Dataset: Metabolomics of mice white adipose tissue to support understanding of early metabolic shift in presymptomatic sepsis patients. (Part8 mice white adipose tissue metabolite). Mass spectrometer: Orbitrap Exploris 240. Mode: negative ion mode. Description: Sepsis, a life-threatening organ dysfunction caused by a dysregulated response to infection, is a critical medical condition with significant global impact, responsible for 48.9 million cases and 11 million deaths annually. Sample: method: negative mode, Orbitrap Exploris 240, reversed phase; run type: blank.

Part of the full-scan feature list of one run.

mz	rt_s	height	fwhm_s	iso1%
347.841	622	3.0e4	5	-
328.891	622	3.0e4	5	-
102.933	623	7.2e4	7	-
147.935	623	3.6e4	8	-
355.850	623	3.6e4	13	-
208.977	623	3.3e4	8	-
582.881	623	3.1e4	3	-
318.872	623	2.4e4	5	-
305.870	624	3.7e4	34	-
101.981	624	5.3e4	61	-
131.944	624	3.8e4	19	-
186.934	624	3.7e4	17	-
342.854	624	3.7e4	61	-
533.808	624	2.5e4	7	-
667.704	625	3.3e4	6	-
350.858	625	2.7e4	12	-
690.750	626	4.5e4	20	-
230.905	626	3.3e4	7	-
557.871	626	2.9e4	11	-
221.842	626	2.6e4	11	-
174.926	627	5.8e4	72	-
219.845	627	5.2e4	118	-
83.931	627	4.8e4	13	-
414.851	627	4.6e4	13	-
327.906	627	3.8e4	26	-
124.891	627	3.8e4	17	-
244.884	627	3.3e4	5	-
181.908	627	3.3e4	9	-
174.952	627	3.1e4	18	-
202.929	627	2.8e4	17	-
669.750	627	4.6e4	124	-
452.923	627	4.0e4	89	-
191.946	627	3.6e4	9	-
271.874	627	3.4e4	28	-
344.864	627	3.3e4	18	-
290.890	627	3.2e4	4	-
464.163	627	3.2e4	26	-
219.950	628	1.1e5	17	-
189.889	628	4.0e4	68	-
237.959	628	3.2e4	5	-
